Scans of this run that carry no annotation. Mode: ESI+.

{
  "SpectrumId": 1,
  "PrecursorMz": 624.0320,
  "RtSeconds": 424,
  "ions": [[622.0280,999],[540.0063,112],[558.0150,61],[477.9882,54],[415.9746,27],[393.9686,27],[475.9933,25],[624.0332,25],[413.9763,24],[541.0059,21],[331.9518,18],[455.9858,17],[289.9425,14],[290.9324,11],[269.9344,11],[457.9863,10]]
}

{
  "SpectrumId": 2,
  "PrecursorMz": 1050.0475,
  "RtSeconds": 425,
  "ions": [[244.0916,999],[120.0803,596],[357.1398,436],[229.0816,363],[246.1060,353],[129.1031,276],[136.0753,255],[227.1027,247],[470.2225,208],[357.1754,200],[199.1070,191],[229.1140,188],[450.2313,174],[235.1078,173],[226.0818,163],[374.1700,163],[955.4783,155],[203.0980,149],[342.1584,146],[884.4134,145],[245.0990,137],[295.1016,134]]
}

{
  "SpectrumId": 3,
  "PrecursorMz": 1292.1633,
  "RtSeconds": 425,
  "ions": [[244.0919,999],[357.1420,624],[470.2235,453],[442.2193,412],[120.0789,355],[228.1341,318],[229.0793,309],[147.1131,301],[246.1070,270],[319.1957,252],[129.1028,247],[682.3060,245],[201.0818,240],[353.1878,240],[557.2484,233],[571.2723,233],[474.1959,232],[1208.0007,215],[1166.2761,211],[581.2834,210],[228.0908,208],[230.1203,208]]
}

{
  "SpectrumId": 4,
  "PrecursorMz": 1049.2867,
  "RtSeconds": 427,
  "ions": [[357.1388,999],[244.0918,792],[229.0830,602],[120.0805,595],[129.1015,595],[136.0741,523],[470.2281,447],[201.1212,428],[246.1074,383],[343.1630,383],[358.1433,368],[450.2340,364],[458.1811,334],[312.1485,323],[199.1078,320],[226.0797,320],[215.1360,318],[330.1664,308],[601.2758,296],[133.0605,294],[242.1518,294],[455.2087,294]]
}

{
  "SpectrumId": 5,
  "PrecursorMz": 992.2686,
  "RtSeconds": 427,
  "ions": [[120.0791,999],[244.0919,724],[357.1417,438],[129.1010,362],[136.0730,285],[488.2092,285],[246.1066,280],[229.0832,275],[126.0550,245],[171.1120,244],[709.3361,242],[247.1472,239],[781.3920,239],[231.1020,237],[497.7484,228],[229.1189,227],[233.0835,225],[213.0882,215],[243.1412,215],[924.4623,215],[843.4164,213],[621.2327,211]]
}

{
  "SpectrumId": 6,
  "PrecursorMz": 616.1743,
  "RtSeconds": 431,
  "ions": [[616.1716,999],[557.1595,471],[558.1693,156],[614.1819,92],[559.1719,61],[499.1555,41],[164.1551,38],[555.1674,37],[498.1425,37],[426.6755,35],[485.7929,35],[150.9846,34],[480.0897,34],[552.4803,34],[222.1627,34],[472.9128,34],[486.3457,34],[203.1034,33],[390.0777,33],[428.9190,33],[349.1563,33],[385.9848,32]]
}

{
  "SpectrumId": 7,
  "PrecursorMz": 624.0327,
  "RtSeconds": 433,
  "ions": [[622.0287,999],[540.0054,127],[477.9900,40],[558.0150,34],[455.9843,29],[475.9936,26],[415.9721,24],[624.0334,23],[393.9673,23],[413.9758,21],[331.9551,15],[353.9578,14],[541.0088,14],[329.9532,11]]
}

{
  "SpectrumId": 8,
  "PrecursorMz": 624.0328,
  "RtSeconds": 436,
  "ions": [[622.0294,999],[540.0059,102],[477.9897,54],[558.0125,48],[393.9702,35],[475.9956,34],[624.0336,29],[455.9832,27],[413.9766,24],[331.9522,19],[351.9609,19],[415.9700,16],[541.0093,16],[290.9249,15],[559.0188,13],[289.9399,11]]
}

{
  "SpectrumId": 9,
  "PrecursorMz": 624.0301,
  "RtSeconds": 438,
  "ions": [[622.0285,999],[540.0053,133],[477.9895,55],[558.0176,49],[455.9855,38],[415.9701,32],[475.9904,31],[413.9759,27],[393.9713,24],[541.0048,20],[624.0312,18],[351.9605,16],[331.9532,16],[478.9912,13],[125.9902,12],[329.9595,11],[289.9408,11],[290.9290,11],[269.9333,11],[309.9486,11]]
}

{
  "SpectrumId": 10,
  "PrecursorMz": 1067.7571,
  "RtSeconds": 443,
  "ions": [[423.3637,999],[136.0752,419],[120.0769,393],[406.3507,345],[986.7245,345],[145.0476,343],[256.1350,322],[384.1375,306],[616.1759,282],[316.1534,277],[890.0699,271],[229.1170,264],[579.3610,261],[435.2338,256],[159.0917,253],[832.4651,250],[129.1018,248],[211.1416,248],[200.1446,245],[205.1592,235],[389.1792,235],[405.3560,232]]
}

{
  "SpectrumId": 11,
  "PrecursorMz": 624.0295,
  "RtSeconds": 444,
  "ions": [[622.0286,999],[540.0056,112],[477.9897,52],[558.0154,52],[624.0320,32],[393.9700,30],[475.9924,28],[455.9856,24],[331.9521,21],[415.9726,19],[289.9419,16],[541.0106,15],[413.9763,14],[291.9385,14],[351.9577,12],[373.9615,11],[559.0181,11]]
}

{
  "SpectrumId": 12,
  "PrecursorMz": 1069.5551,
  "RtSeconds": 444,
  "ions": [[423.3630,999],[129.1006,396],[129.0547,359],[405.3489,347],[120.0797,340],[217.1977,340],[138.0543,322],[204.0895,312],[785.1077,303],[197.0467,283],[312.1102,278],[145.0504,273],[198.1225,273],[159.0938,266],[213.1516,266],[326.1961,263],[482.2793,263],[302.1556,261],[748.5381,258],[802.4299,256],[136.0767,251],[247.0720,246]]
}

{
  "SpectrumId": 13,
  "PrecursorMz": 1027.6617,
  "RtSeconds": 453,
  "ions": [[120.0807,999],[129.0998,685],[159.0911,502],[204.0835,446],[136.0745,436],[138.0569,377],[186.0892,375],[616.1730,330],[154.0488,319],[374.1667,311],[155.0770,306],[198.0827,306],[275.1250,298],[197.0398,295],[242.1911,295],[130.0593,292],[971.4840,292],[183.1424,287],[244.0914,282],[315.2065,276],[383.1927,260],[168.0654,258]]
}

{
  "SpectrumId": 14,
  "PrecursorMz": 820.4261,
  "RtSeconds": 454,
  "ions": [[129.1014,999],[110.0709,770],[120.0797,716],[486.2500,373],[130.0668,366],[226.1191,359],[226.1560,335],[159.0932,331],[229.1218,326],[136.0728,305],[357.1624,283],[244.1337,272],[326.1700,265],[431.1871,257],[297.1159,255],[340.1659,255],[468.2483,248],[198.1252,243],[563.2601,243],[171.1121,241],[707.3406,236],[127.0862,234]]
}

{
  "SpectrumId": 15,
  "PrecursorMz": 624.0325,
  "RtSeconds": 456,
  "ions": [[622.0284,999],[540.0060,136],[477.9872,45],[558.0144,37],[455.9855,32],[475.9917,28],[624.0294,23],[415.9731,20],[393.9702,19],[331.9547,18],[413.9765,16],[541.0047,13],[351.9562,13],[329.9594,11],[309.9525,10],[289.9454,10]]
}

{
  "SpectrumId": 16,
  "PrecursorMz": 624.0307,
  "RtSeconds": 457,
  "ions": [[622.0286,999],[540.0058,162],[558.0152,62],[477.9880,57],[393.9682,32],[475.9929,31],[331.9532,29],[624.0350,27],[455.9852,24],[415.9720,21],[541.0031,18],[413.9789,17],[478.9897,14],[416.9627,13],[333.9466,12],[269.9375,11],[289.9413,11],[411.9780,11],[206.9704,10],[493.9949,10],[371.9681,10]]
}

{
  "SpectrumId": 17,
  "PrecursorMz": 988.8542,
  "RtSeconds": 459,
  "ions": [[120.0801,999],[129.1028,979],[136.0730,764],[204.0864,567],[130.0671,535],[215.1381,535],[102.0542,528],[228.1310,474],[110.0735,440],[168.0657,435],[470.1973,425],[159.0897,391],[257.1259,386],[339.2008,340],[185.1625,335],[235.1137,322],[259.0882,322],[300.1661,320],[201.1248,300],[290.0887,300],[447.2157,300],[299.1760,298]]
}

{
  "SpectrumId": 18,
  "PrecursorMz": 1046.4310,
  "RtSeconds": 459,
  "ions": [[136.0762,999],[138.0524,734],[204.0846,734],[120.0784,651],[129.0999,431],[104.0513,407],[290.0802,383],[201.1259,378],[247.1446,340],[168.0631,338],[171.1115,330],[228.1279,305],[996.5039,303],[417.1956,297],[386.1405,289],[159.0894,287],[682.3237,287],[157.1354,284],[198.1266,284],[649.9702,281],[242.1151,279],[202.0894,276]]
}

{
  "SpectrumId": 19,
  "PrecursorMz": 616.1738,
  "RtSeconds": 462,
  "ions": [[616.1700,999],[557.1629,448],[558.1649,238],[505.6163,141],[614.1853,137],[136.0729,135],[429.5002,135],[155.0962,130],[473.7718,130],[493.1768,130],[183.0657,128],[257.1456,128],[469.2625,126],[498.1449,126],[500.8972,126],[177.0676,123],[131.1135,119],[326.0702,119],[528.1802,119],[438.4721,117],[502.2661,117],[239.1406,112]]
}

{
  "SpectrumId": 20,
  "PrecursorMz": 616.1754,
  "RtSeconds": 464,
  "ions": [[616.1751,999],[557.1597,500],[558.1603,220],[520.2710,175],[614.1747,165],[321.9826,146],[427.0743,140],[445.3460,140],[538.2769,140],[457.8562,138],[559.1772,138],[468.2802,136],[393.8642,130],[159.0898,128],[310.0916,128],[398.0581,125],[480.8486,125],[392.9247,123],[599.3434,123],[199.0732,121],[347.9449,121],[415.0639,121]]
}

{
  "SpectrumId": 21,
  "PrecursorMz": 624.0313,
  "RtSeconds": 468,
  "ions": [[622.0291,999],[540.0050,146],[477.9884,73],[393.9724,48],[475.9949,44],[558.0164,43],[455.9844,42],[624.0334,30],[413.9762,26],[541.0093,25],[415.9742,22],[331.9530,22],[289.9449,14],[457.9819,12],[269.9358,11],[353.9562,11],[371.9641,11],[411.9849,11],[559.0164,11],[395.9632,11],[351.9584,11],[416.9591,10]]
}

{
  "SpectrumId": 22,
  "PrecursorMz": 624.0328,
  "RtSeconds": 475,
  "ions": [[622.0285,999],[540.0042,129],[477.9894,45],[624.0302,33],[475.9920,30],[558.0170,29],[393.9726,26],[413.9766,24],[455.9872,19],[415.9714,17],[541.0088,16],[331.9529,14],[457.9828,12],[373.9627,11],[351.9597,11]]
}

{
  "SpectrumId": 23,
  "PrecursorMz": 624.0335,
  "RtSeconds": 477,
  "ions": [[622.0286,999],[540.0060,116],[477.9903,54],[558.0148,41],[393.9726,37],[475.9921,34],[455.9847,26],[331.9522,26],[624.0294,25],[413.9776,22],[415.9711,21],[541.0084,19],[353.9510,13],[351.9598,11],[478.9832,11]]
}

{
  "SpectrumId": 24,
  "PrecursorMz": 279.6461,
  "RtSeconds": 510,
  "ions": [[184.0725,999],[136.9299,859],[192.9562,620],[118.9206,520],[124.9982,501],[162.9467,446],[104.1065,409],[112.9893,402],[154.9401,371],[198.9699,324],[180.9580,321],[240.0985,215],[166.0624,202],[228.9773,185],[172.9534,144],[210.9702,122],[181.9645,114],[98.9827,112],[130.0206,107],[208.0034,100],[165.0297,98],[163.0145,97]]
}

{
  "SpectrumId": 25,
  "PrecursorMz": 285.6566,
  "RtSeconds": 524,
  "ions": [[184.0739,999],[136.9306,846],[104.1068,436],[162.9466,431],[192.9545,429],[180.9566,399],[118.9183,398],[112.9902,361],[154.9425,275],[228.9769,230],[125.0002,214],[210.9655,192],[254.9955,179],[198.9666,176],[130.9984,141],[208.0034,141],[172.9516,137],[135.9203,126],[163.0086,120],[199.9720,115],[166.0633,100],[272.9989,98]]
}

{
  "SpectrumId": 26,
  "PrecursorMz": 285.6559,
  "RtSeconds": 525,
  "ions": [[136.9294,999],[184.0719,756],[192.9584,508],[104.1062,505],[210.9679,435],[112.9886,432],[118.9182,406],[162.9465,404],[154.9417,291],[198.9686,198],[125.0006,160],[254.9896,142],[166.0612,138],[216.9748,137],[208.0000,133],[240.0242,132],[227.9852,129],[240.1036,129],[228.9791,126],[180.9555,125],[163.0135,123],[236.9747,109]]
}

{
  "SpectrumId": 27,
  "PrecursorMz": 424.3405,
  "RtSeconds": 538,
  "ions": [[424.3398,999],[144.0991,235],[335.1903,235],[149.1334,229],[295.1942,176],[317.1747,172],[121.0974,167],[112.9975,153],[268.9461,121],[286.0903,121],[372.9012,107],[281.1523,106],[368.8692,104],[285.9469,102],[136.9310,99],[184.0727,99],[115.0585,98],[293.9820,98],[109.1045,96],[163.0148,96],[170.0257,96],[353.1994,96]]
}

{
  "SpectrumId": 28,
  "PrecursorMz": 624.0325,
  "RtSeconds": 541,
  "ions": [[622.0291,999],[540.0049,115],[477.9890,57],[558.0187,37],[624.0319,29],[541.0109,27],[475.9927,25],[393.9684,24],[455.9873,22],[413.9712,16],[415.9734,12],[269.9373,12],[331.9537,11]]
}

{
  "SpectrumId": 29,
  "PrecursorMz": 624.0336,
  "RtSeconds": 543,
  "ions": [[622.0290,999],[540.0050,136],[477.9896,52],[558.0152,46],[393.9684,41],[475.9946,36],[541.0084,35],[455.9873,30],[624.0289,20],[415.9705,17],[351.9593,17],[331.9543,16],[457.9841,14],[395.9705,13],[413.9806,13],[247.9333,11],[290.9288,11],[186.9624,10],[329.9550,10],[559.0182,10]]
}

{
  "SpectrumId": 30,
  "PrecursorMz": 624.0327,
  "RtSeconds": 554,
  "ions": [[622.0286,999],[540.0049,145],[477.9913,66],[558.0168,52],[393.9689,34],[455.9894,33],[475.9913,28],[624.0350,28],[413.9746,23],[415.9706,20],[541.0025,20],[331.9527,16],[478.9910,14],[289.9459,12],[351.9602,12],[391.9793,11],[373.9627,11],[291.9406,10]]
}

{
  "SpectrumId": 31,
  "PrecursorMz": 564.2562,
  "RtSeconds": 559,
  "ions": [[477.2286,999],[192.9565,938],[459.2137,845],[534.2499,568],[495.2369,464],[478.2298,306],[136.9330,288],[228.9743,229],[210.9674,227],[535.2513,220],[459.3141,213],[154.9421,205],[229.9746,205],[468.2265,202],[495.2721,174],[470.9891,167],[145.9336,161],[326.0874,158],[463.8765,158],[316.0855,156],[341.2386,156],[173.0547,152]]
}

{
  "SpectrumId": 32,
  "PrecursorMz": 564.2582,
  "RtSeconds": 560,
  "ions": [[477.2290,999],[459.2178,485],[495.2392,352],[534.2462,258],[478.2331,227],[136.9340,206],[468.2299,196],[461.2610,168],[353.0796,157],[154.9429,146],[192.9602,140],[496.2410,140],[210.9705,132],[211.9722,129],[421.2010,128],[403.1974,120],[228.9726,116],[286.0008,113],[535.2445,113],[195.9825,111],[461.2193,108],[511.0461,108]]
}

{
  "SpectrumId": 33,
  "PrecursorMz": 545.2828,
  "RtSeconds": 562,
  "ions": [[341.3076,999],[461.2626,491],[146.9808,379],[184.0736,369],[443.2515,295],[477.2253,257],[487.2821,256],[342.3082,237],[207.9970,228],[194.9983,191],[216.9839,161],[210.9718,126],[136.9341,120],[260.0230,114],[459.2153,113],[249.2578,99],[421.2033,94],[161.9924,92],[285.2735,86],[484.2444,85],[381.2952,80],[495.2332,79]]
}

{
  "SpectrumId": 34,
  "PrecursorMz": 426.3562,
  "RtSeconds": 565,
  "ions": [[426.3559,999],[367.2870,234],[144.1015,227],[311.2130,186],[149.1318,177],[336.1451,150],[424.2725,150],[351.7086,139],[318.6844,130],[347.1772,130],[369.1943,126],[191.1796,123],[262.8806,123],[250.1128,119],[392.1207,119],[185.0748,117],[217.9822,117],[323.2254,117],[324.0969,117],[135.1205,115],[228.9808,115],[255.1678,115]]
}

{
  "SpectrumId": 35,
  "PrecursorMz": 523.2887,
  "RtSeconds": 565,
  "ions": [[184.0734,999],[341.3038,287],[104.1064,142],[506.3593,55],[124.9990,52],[185.0763,41],[258.1098,33],[155.0093,30],[354.2988,30],[342.3074,26],[173.0208,21],[98.9832,21],[507.3603,17],[421.2711,15],[166.0636,14],[477.2285,13],[459.2216,11]]
}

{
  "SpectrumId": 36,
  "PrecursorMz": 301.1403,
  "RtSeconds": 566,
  "ions": [[136.9301,999],[154.9411,348],[192.9555,274],[210.9666,202],[118.9195,195],[184.0728,193],[112.9904,134],[172.9511,106],[228.9769,96],[162.9486,80],[104.1060,72],[174.9479,56],[102.9250,41],[180.9541,38],[176.9577,37],[195.9709,34],[178.9405,33],[124.9983,30],[246.9819,30],[140.9260,28],[149.0372,28],[296.0493,27]]
}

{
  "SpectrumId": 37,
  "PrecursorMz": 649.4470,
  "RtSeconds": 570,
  "ions": [[649.4454,999],[104.1082,111],[477.2212,83],[152.9303,74],[335.1024,72],[591.7141,72],[310.7933,69],[219.0237,68],[110.0734,67],[185.9748,67],[327.6826,67],[581.6872,67],[169.1938,66],[370.1472,65],[373.9745,65],[403.4651,65],[95.0843,64],[516.1973,64],[553.4965,64],[561.6216,64],[234.1220,63],[471.1922,63]]
}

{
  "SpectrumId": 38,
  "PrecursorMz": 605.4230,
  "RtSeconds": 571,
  "ions": [[605.4201,999],[477.2268,289],[104.1087,209],[459.2185,130],[228.9901,120],[136.9283,112],[534.2430,102],[495.2215,95],[480.5004,85],[418.3595,84],[514.6749,82],[434.9132,80],[478.4043,78],[601.2243,78],[387.9311,77],[539.7241,77],[562.3075,77],[253.1310,76],[506.2891,76],[387.0771,75],[468.7203,75],[466.7189,72]]
}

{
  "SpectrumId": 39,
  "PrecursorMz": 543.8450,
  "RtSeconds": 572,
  "ions": [[487.2776,999],[104.1062,259],[341.3034,206],[488.2751,197],[184.0733,189],[146.9802,166],[477.2198,112],[495.2436,112],[524.3728,101],[506.3568,99],[478.2382,95],[459.2218,86],[216.9854,85],[525.3691,72],[342.3022,68],[443.2432,66],[105.1068,65],[534.2526,65],[208.0000,64],[461.2531,61],[444.2680,57],[460.2209,55]]
}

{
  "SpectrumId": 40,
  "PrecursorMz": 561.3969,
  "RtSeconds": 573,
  "ions": [[561.3947,999],[477.2283,224],[459.2209,208],[534.2550,140],[184.0744,135],[210.9647,128],[242.9539,93],[334.3634,88],[136.9382,86],[254.0184,84],[362.4266,79],[523.2222,78],[345.6550,77],[422.3909,76],[392.0066,75],[392.0697,75],[193.9956,72],[228.1805,72],[304.1247,72],[117.0569,71],[509.1677,71],[211.9596,70]]
}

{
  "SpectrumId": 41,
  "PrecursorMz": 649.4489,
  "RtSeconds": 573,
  "ions": [[649.4424,999],[540.2892,99],[525.9878,81],[575.6790,80],[311.1374,76],[454.0788,75],[589.2333,74],[483.4277,73],[487.5717,73],[461.1076,72],[556.6993,72],[187.0703,71],[420.3850,70],[364.2893,69],[415.0078,69],[431.5036,69],[444.9520,69],[104.1085,68],[304.9095,68],[337.1057,68],[437.6814,67],[527.4814,67]]
}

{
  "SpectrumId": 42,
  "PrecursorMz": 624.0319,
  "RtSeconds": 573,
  "ions": [[622.0292,999],[540.0063,129],[477.9879,59],[558.0140,55],[455.9868,37],[475.9916,29],[413.9778,28],[624.0292,24],[393.9701,23],[415.9699,19],[541.0112,17],[351.9591,16],[331.9544,10]]
}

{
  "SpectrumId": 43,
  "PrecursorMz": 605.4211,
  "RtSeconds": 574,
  "ions": [[605.4208,999],[104.1052,220],[477.2275,150],[180.9582,107],[460.2178,107],[459.2095,82],[478.2234,80],[421.2137,79],[494.9427,79],[498.0913,79],[439.0773,76],[506.2959,76],[340.4207,75],[478.4129,72],[359.1265,71],[571.9747,70],[575.7411,68],[192.9492,67],[380.2667,67],[468.6858,67],[392.1643,66],[517.7043,66]]
}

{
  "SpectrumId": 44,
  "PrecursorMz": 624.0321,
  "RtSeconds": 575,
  "ions": [[622.0294,999],[540.0056,115],[558.0117,44],[477.9887,36],[393.9695,34],[455.9850,33],[415.9719,29],[475.9917,29],[624.0334,28],[413.9735,24],[331.9529,20],[541.0083,20],[290.9279,15],[289.9429,14],[395.9733,14],[311.9494,12],[287.9446,11],[351.9573,11]]
}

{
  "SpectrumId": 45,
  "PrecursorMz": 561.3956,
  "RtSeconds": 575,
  "ions": [[561.3947,999],[477.2249,326],[459.2156,122],[534.2349,117],[341.2033,107],[495.2326,88],[411.9955,86],[344.1765,81],[478.2430,80],[296.8865,77],[243.2425,75],[424.0573,75],[460.2062,75],[329.0640,74],[143.0866,73],[383.8221,73],[152.0038,72],[197.8931,70],[421.9083,70],[451.8380,70],[210.9643,69],[218.8971,69]]
}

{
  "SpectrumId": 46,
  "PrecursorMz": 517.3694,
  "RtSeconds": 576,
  "ions": [[517.3702,999],[287.9025,104],[251.9165,102],[354.8773,102],[472.9913,100],[282.1268,99],[339.1038,94],[465.7347,90],[250.1098,88],[268.0105,88],[306.8797,88],[457.8824,87],[245.0306,86],[342.8044,86],[142.0079,84],[304.1244,84],[322.6513,83],[400.7076,83],[123.0402,82],[335.9812,82],[345.9215,80],[367.0943,79]]
}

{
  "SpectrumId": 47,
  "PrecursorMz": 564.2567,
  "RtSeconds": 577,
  "ions": [[561.3992,999],[477.2302,818],[562.4005,611],[459.2197,318],[335.0953,261],[136.9297,232],[184.0691,209],[478.2249,186],[267.9472,184],[342.2740,184],[500.9292,173],[495.2424,166],[534.2508,161],[496.2385,157],[440.5006,154],[564.2615,154],[284.1831,152],[459.7325,152],[361.0186,150],[478.3607,150],[471.1838,148],[472.9697,148]]
}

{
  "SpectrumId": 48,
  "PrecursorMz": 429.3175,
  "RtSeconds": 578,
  "ions": [[429.3184,999],[353.1858,87],[192.9519,85],[370.2544,78],[359.2320,74],[149.1382,73],[299.9636,71],[276.0623,70],[202.9306,66],[213.9773,64],[285.8226,64],[246.9471,63],[176.9486,61],[387.2413,60],[128.1363,59],[154.9254,58],[199.1493,58],[396.0915,58],[229.9818,57],[318.2441,57],[358.2390,57],[135.1183,55]]
}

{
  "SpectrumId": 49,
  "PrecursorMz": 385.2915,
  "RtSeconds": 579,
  "ions": [[385.2912,999],[295.2017,150],[380.2433,146],[183.1198,124],[207.8909,119],[262.9840,119],[323.2242,116],[137.0989,114],[210.9785,109],[302.1183,109],[192.9022,106],[209.1871,106],[329.1253,106],[203.1887,104],[246.9690,104],[301.0020,104],[306.9005,102],[174.9871,100],[254.9136,99],[264.8916,99],[353.0768,99],[144.9664,97]]
}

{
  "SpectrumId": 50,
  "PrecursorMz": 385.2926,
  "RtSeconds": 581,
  "ions": [[385.2887,999],[321.2084,164],[131.0027,124],[230.9274,123],[320.0253,116],[286.9980,115],[339.2251,115],[364.9390,113],[253.1055,110],[283.1747,110],[179.9875,108],[353.9478,106],[100.9914,103],[297.2020,100],[275.0314,95],[367.2084,95],[260.9352,93],[263.0581,91],[316.0855,91],[166.9130,90],[277.8872,90],[317.1916,90]]
}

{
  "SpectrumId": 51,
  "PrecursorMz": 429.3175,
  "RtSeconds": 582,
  "ions": [[429.3165,999],[285.0748,122],[321.2085,114],[357.2335,112],[343.1027,104],[112.9974,101],[313.8990,99],[178.9051,97],[131.0909,96],[169.0255,96],[227.9700,90],[362.1801,90],[137.1338,89],[211.9682,88],[236.0302,86],[390.8605,85],[234.9948,84],[321.2687,84],[214.9574,81],[295.0273,81],[299.0266,81],[339.1292,81]]
}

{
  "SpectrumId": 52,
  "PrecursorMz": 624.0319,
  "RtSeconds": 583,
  "ions": [[622.0286,999],[540.0049,110],[477.9895,43],[558.0181,43],[475.9921,35],[624.0343,34],[393.9695,34],[455.9877,28],[331.9527,25],[415.9724,22],[413.9759,18],[541.0064,16],[351.9647,16],[289.9451,15],[309.9513,11],[333.9457,10],[457.9839,10],[248.9792,10]]
}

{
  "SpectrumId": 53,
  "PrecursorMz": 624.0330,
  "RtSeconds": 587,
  "ions": [[622.0286,999],[540.0047,150],[477.9879,65],[558.0161,59],[475.9911,46],[393.9712,42],[624.0295,33],[455.9876,32],[331.9551,28],[541.0095,23],[413.9772,20],[415.9702,20],[457.9820,17],[351.9599,14],[352.9445,13],[559.0251,12],[353.9571,10],[349.9651,10]]
}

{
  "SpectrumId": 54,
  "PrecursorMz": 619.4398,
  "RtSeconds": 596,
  "ions": [[540.0041,999],[477.9889,405],[558.0153,385],[393.9691,253],[619.4441,207],[455.9873,181],[475.9909,164],[351.9573,160],[331.9548,140],[413.9765,112],[541.0094,111],[290.9276,92],[125.9935,89],[457.9863,88],[415.9769,85],[478.9927,82],[353.9529,79],[245.9333,78],[289.9446,74],[371.9716,68],[274.9283,68],[520.0067,64]]
}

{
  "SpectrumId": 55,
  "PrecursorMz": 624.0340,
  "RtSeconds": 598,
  "ions": [[622.0289,999],[540.0067,118],[477.9899,45],[558.0148,44],[624.0268,35],[475.9913,30],[415.9741,26],[541.0055,25],[455.9851,22],[393.9711,20],[331.9551,16],[413.9760,14],[289.9472,11],[292.9305,11],[287.9488,10],[478.9689,10]]
}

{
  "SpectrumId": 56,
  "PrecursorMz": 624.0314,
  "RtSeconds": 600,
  "ions": [[622.0295,999],[540.0057,140],[477.9898,61],[558.0167,47],[455.9872,31],[393.9727,30],[475.9954,29],[624.0328,27],[415.9701,23],[413.9740,23],[541.0085,21],[331.9549,18],[457.9800,15],[311.9482,13],[476.9939,13],[287.9519,11],[559.0219,10],[351.9542,10]]
}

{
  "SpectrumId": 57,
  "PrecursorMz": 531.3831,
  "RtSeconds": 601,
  "ions": [[531.3867,999],[343.3055,214],[342.3035,210],[343.3134,141],[415.0200,131],[521.9835,127],[289.9289,121],[372.0222,119],[98.9874,110],[254.0184,109],[473.0909,109],[250.8993,107],[359.3084,107],[163.1115,102],[392.8386,102],[170.0233,100],[191.8891,100],[318.8659,100],[298.9478,98],[335.9338,98],[201.0808,96],[307.0855,96]]
}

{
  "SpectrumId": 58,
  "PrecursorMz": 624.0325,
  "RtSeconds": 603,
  "ions": [[622.0291,999],[540.0071,148],[477.9872,56],[558.0164,47],[475.9943,37],[393.9679,32],[455.9859,30],[624.0324,27],[331.9522,26],[415.9729,24],[541.0128,23],[413.9738,18],[351.9598,15],[457.9805,12],[395.9674,11],[291.9425,11],[477.0010,11],[289.9427,11]]
}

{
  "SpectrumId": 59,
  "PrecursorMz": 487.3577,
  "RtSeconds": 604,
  "ions": [[487.3633,999],[424.1924,162],[196.0049,149],[298.8478,142],[307.3679,142],[320.9909,142],[141.1293,134],[150.9431,133],[215.0158,133],[301.9488,127],[366.7701,127],[227.9580,125],[285.3315,125],[397.0308,123],[98.9220,121],[294.1767,120],[350.3774,120],[413.2418,120],[437.1900,120],[448.8308,120],[232.9218,118],[402.0671,118]]
}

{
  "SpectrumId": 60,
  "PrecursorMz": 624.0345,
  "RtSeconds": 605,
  "ions": [[622.0294,999],[540.0049,117],[477.9882,56],[558.0142,54],[393.9705,42],[475.9921,36],[415.9714,28],[413.9753,28],[455.9860,23],[624.0363,18],[541.0088,13],[395.9664,11],[457.9781,11],[331.9521,11],[478.9858,11]]
}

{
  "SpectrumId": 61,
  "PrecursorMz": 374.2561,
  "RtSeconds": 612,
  "ions": [[337.2018,999],[131.0008,895],[319.1943,551],[320.1957,415],[323.1937,321],[338.2081,298],[112.9911,288],[206.1212,237],[149.0149,195],[321.2026,192],[197.1171,188],[243.1465,178],[223.0465,171],[263.2325,171],[355.2184,171],[309.1686,162],[97.0661,136],[252.1029,125],[176.1606,124],[216.0618,124],[319.9826,120],[197.2080,119]]
}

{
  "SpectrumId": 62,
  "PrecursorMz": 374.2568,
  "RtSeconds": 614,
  "ions": [[319.1963,999],[337.2052,563],[131.0018,321],[197.1155,227],[320.1966,176],[112.9970,145],[291.9382,144],[249.9711,138],[209.8669,130],[105.0704,128],[349.9937,127],[206.8504,123],[344.0729,121],[135.1212,115],[149.0149,115],[209.0834,115],[313.9590,113],[131.0817,111],[232.1296,111],[267.9451,111],[300.9363,111],[91.0522,110]]
}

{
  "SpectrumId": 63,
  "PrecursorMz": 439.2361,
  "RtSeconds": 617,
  "ions": [[319.1941,999],[337.2046,788],[338.2096,212],[355.2161,158],[320.1962,89],[339.2139,86],[356.2142,64],[319.0625,51],[241.9282,48],[184.0745,47],[143.0105,46],[252.0714,45],[386.9948,45],[375.2214,43],[241.0715,42],[337.2986,42],[149.0177,41],[321.2001,41],[293.9755,40],[185.1372,39],[210.9727,39],[382.0891,39]]
}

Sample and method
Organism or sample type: Mus musculus
Mass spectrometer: maXis
Preparation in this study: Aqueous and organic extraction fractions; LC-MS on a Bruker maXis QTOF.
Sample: extract: aqueous
Title: Mouse dataset
